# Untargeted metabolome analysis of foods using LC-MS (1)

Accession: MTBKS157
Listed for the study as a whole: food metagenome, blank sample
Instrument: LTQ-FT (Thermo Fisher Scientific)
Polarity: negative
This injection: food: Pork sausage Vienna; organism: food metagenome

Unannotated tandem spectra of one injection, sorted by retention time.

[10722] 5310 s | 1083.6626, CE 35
719.5821: 64
737.2678: 30
750.5887: 26
768.2037: 15
823.4937: 100
1047.2299: 36

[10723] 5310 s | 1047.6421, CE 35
331.1677: 35
528.3056: 85
529.3392: 100

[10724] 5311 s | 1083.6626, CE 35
467.1870: 43
670.3553: 100
790.0583: 73
1046.6699: 98
1066.4379: 94

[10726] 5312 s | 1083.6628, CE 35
715.3258: 100
869.1523: 66
1024.4230: 70
1039.2151: 85

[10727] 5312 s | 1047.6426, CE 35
331.3147: 13
332.4068: 20
528.2938: 100
529.4097: 48
786.1255: 4

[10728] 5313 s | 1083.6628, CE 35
564.1366: 69
797.6027: 62
1038.3477: 100

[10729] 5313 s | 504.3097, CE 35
279.2310: 100
280.2740: 70

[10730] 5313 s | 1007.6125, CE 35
331.4218: 100
534.4600: 36

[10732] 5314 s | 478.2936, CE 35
281.2713: 100

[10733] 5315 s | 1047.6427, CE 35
331.3705: 21
478.1260: 5
528.3256: 100
529.3683: 15

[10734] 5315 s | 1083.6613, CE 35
1025.9150: 100

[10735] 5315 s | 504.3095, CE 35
279.2491: 100
280.3080: 63

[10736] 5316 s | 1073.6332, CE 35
504.4012: 58
759.2264: 44
799.4233: 14
864.6985: 98
1036.0649: 100

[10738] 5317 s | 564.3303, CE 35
504.3560: 100

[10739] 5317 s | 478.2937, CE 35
281.2885: 100

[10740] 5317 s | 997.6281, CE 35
281.2502: 8
478.4120: 100

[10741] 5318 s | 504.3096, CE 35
279.2800: 100
280.2868: 21

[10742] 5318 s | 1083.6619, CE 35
753.0995: 100
782.4213: 21
826.5807: 26
1066.0420: 61

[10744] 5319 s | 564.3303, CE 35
504.3461: 100

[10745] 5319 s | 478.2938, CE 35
281.2801: 100

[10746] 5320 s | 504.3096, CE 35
279.2505: 100

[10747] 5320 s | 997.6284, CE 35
281.3206: 10
478.3972: 100

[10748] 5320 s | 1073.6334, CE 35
310.0726: 54
504.4295: 100
528.5714: 38
698.5038: 72
831.6050: 73
1023.6543: 42

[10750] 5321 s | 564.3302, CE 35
504.3214: 100

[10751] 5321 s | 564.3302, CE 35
504.3876: 100
505.3185: 32

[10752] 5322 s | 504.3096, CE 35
279.2379: 100

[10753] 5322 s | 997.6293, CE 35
281.3426: 11
478.4214: 100

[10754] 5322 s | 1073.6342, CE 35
524.2587: 100
529.4693: 29
530.6735: 28
1029.0168: 33

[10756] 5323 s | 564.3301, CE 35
504.3867: 100
505.4240: 38

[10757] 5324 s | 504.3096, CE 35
279.2386: 100
